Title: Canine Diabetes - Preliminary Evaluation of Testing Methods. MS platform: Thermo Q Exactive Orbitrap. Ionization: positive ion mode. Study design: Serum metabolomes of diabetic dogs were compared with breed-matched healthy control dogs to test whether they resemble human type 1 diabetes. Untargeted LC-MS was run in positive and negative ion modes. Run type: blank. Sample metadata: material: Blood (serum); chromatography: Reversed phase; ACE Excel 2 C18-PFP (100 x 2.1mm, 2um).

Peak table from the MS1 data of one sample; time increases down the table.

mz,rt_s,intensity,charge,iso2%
157.047,38,1.9e5,-,-
832.819,38,1.8e5,-,-
900.805,38,1.6e5,-,-
155.031,38,1.3e5,-,-
292.923,38,1.2e5,-,-
971.803,38,1.2e5,-,-
869.820,38,1.2e5,-,-
209.115,38,9.7e4,-,-
195.062,38,9.2e4,-,-
179.104,38,3.5e5,-,-
181.083,38,2.9e5,-,-
138.052,38,1.9e5,-,-
767.840,38,1.7e5,1,-
224.935,38,1.5e5,-,-
207.135,38,1.4e5,-,-
563.879,38,1.2e5,-,-
181.046,38,1.2e5,-,-
903.815,38,1.0e5,1,-
111.016,38,9.4e4,-,-
151.073,38,5.4e5,-,-
167.067,38,3.4e5,-,-
165.052,38,3.3e5,-,-
179.067,38,3.0e5,-,-
195.098,38,1.8e5,-,-
149.057,38,1.0e5,-,-
136.037,38,9.6e4,-,-
608.875,38,9.1e4,-,-
105.042,38,4.1e5,-,-
124.037,38,3.8e5,-,-
839.339,38,2.9e5,-,-
193.083,38,1.9e5,-,-
733.847,38,1.8e5,-,-
135.003,38,1.5e5,-,-
125.021,38,1.1e5,-,-
177.088,38,1.1e5,-,-
254.946,38,9.7e4,-,-
153.052,39,4.9e5,-,-
137.057,39,4.6e5,1,-
805.344,39,3.7e5,2,-
193.120,39,2.3e5,-,-
941.318,39,2.2e5,2,-
121.037,39,2.1e5,-,-
125.032,39,2.0e5,-,-
597.872,39,1.9e5,-,-
78.031,39,1.3e5,-,-
268.961,39,9.3e4,-,-
152.068,39,9.3e4,-,-
940.818,39,6.4e5,1,-
160.968,39,6.2e5,-,-
165.088,39,5.2e5,-,-
703.364,39,5.0e5,-,-
635.376,39,4.5e5,-,-
139.036,39,4.4e5,-,-
771.351,39,4.3e5,2,-
601.382,39,3.5e5,2,-
123.041,39,3.0e5,-,-
907.325,39,2.8e5,2,-
873.332,39,2.6e5,2,-
567.389,39,2.2e5,-,-
115.036,39,2.1e5,-,-
997.475,39,1.8e5,-,-
975.314,39,1.8e5,2,-
152.031,39,1.6e5,-,-
163.072,39,1.3e5,-,-
167.031,39,1.3e5,-,-
207.099,39,1.0e5,-,-
240.967,39,9.1e4,-,-
185.042,39,9.1e4,-,-
669.370,39,6.1e5,2,-
737.358,39,4.3e5,-,-
532.893,39,3.7e5,-,-
132.987,39,2.9e5,-,-
167.104,39,1.7e5,-,-
697.847,39,5.1e5,-,-
561.872,39,4.2e5,-,-
765.835,39,4.0e5,-,-
833.822,39,3.4e5,-,-
901.808,39,2.7e5,-,-
110.057,39,1.4e5,-,-
166.047,39,1.0e5,-,-
694.831,39,6.6e5,-,-
96.042,39,2.8e5,-,-
126.016,39,1.5e5,-,-
752.789,40,5.7e5,-,-
110.021,40,3.1e5,-,-
147.003,40,1.5e5,-,-
140.032,40,1.0e5,-,-
732.730,40,6.9e5,-,-
662.747,40,6.1e5,-,-
790.690,40,5.1e5,-,-
414.849,40,4.8e5,-,-
666.741,40,3.9e5,-,-
540.795,40,3.6e5,-,-
734.728,40,2.9e5,-,-
788.691,40,2.7e5,-,-
608.782,40,2.7e5,-,-
676.769,40,2.3e5,-,-
220.923,40,1.8e5,-,-
712.674,40,6.8e5,1,73
656.712,40,6.4e5,-,-
346.862,40,6.1e5,-,-
722.702,40,5.3e5,-,-
598.753,40,4.5e5,-,-
652.718,40,4.5e5,-,-
780.661,40,3.9e5,-,-
203.222,40,3.6e5,-,-
782.658,40,3.5e5,-,-
724.698,40,3.4e5,-,-
720.705,40,3.3e5,-,-
838.619,40,2.9e5,-,-
710.678,40,2.7e5,-,-
898.574,40,2.6e5,-,-
778.664,40,1.9e5,-,-
840.616,40,1.9e5,-,-
850.644,40,1.9e5,-,-
966.560,40,1.8e5,-,-
590.721,40,1.7e5,-,-
141.071,40,9.1e4,-,-
644.686,40,6.6e5,-,-
584.730,40,6.3e5,-,-
646.683,40,5.9e5,-,-
770.632,40,3.4e5,-,-
642.690,40,3.4e5,-,-
772.629,40,3.3e5,-,-
830.588,40,2.4e5,-,-
774.626,40,1.8e5,-,-
532.763,40,1.5e5,-,-
958.530,40,1.5e5,-,-
674.663,40,1.2e5,-,-
406.817,40,1.2e5,-,-
834.584,40,1.1e5,-,-
732.620,40,1.0e5,-,-
765.611,40,9.7e4,-,-
702.645,40,6.0e5,-,-
704.642,40,5.8e5,1,49
762.600,40,4.6e5,1,59
207.897,40,3.5e5,-,-
522.734,40,3.5e5,-,-
464.776,40,2.8e5,-,-
888.548,40,2.5e5,-,-
828.590,40,2.3e5,-,-
648.679,40,2.2e5,-,-
946.506,40,1.8e5,-,-
338.829,40,1.7e5,-,-
699.625,40,1.7e5,-,-
890.541,40,1.7e5,-,-
728.604,40,1.4e5,-,-
757.583,40,1.4e5,-,-
670.646,40,1.4e5,-,-
956.531,40,1.3e5,-,-
948.499,40,1.2e5,-,-
582.690,40,1.2e5,-,-
954.530,40,1.1e5,-,-
766.603,40,1.1e5,-,-
675.662,40,9.5e4,-,-
950.500,40,9.1e4,-,-
694.613,41,6.4e5,-,-
574.701,41,6.3e5,-,-
692.616,41,5.9e5,-,-
328.801,41,5.8e5,-,-
454.747,41,5.4e5,-,-
396.788,41,5.0e5,-,-
580.692,41,4.4e5,-,-
632.662,41,3.1e5,-,-
818.563,41,2.7e5,-,-
880.515,41,2.4e5,-,-
572.661,41,1.8e5,-,-
698.613,41,1.7e5,-,-
886.548,41,1.6e5,-,-
866.486,41,1.5e5,-,-
758.603,41,1.5e5,-,-
514.702,41,1.4e5,-,-
940.470,41,1.4e5,-,-
680.589,41,1.3e5,-,-
787.561,41,1.0e5,-,-
786.561,41,9.9e4,-,-
884.531,41,9.3e4,-,-
626.625,41,7.0e5,-,-
750.575,41,3.7e5,-,-
812.527,41,3.3e5,-,-
804.496,41,2.5e5,-,-
936.476,41,2.3e5,-,-
938.473,41,1.7e5,-,-
926.447,41,1.3e5,-,-
748.569,41,1.2e5,-,-
752.572,41,5.2e5,1,72
512.706,41,5.1e5,-,-
564.673,41,4.8e5,-,-
628.622,41,4.7e5,-,-
820.559,41,3.8e5,1,78
800.501,41,3.8e5,-,-
270.843,41,3.4e5,-,-
814.526,41,2.2e5,-,-
690.621,41,1.7e5,-,-
996.429,41,1.4e5,-,-
934.473,41,1.4e5,-,-
994.432,41,1.4e5,-,-
858.456,41,1.3e5,-,-
882.513,41,1.2e5,-,-
570.664,41,5.4e5,-,-
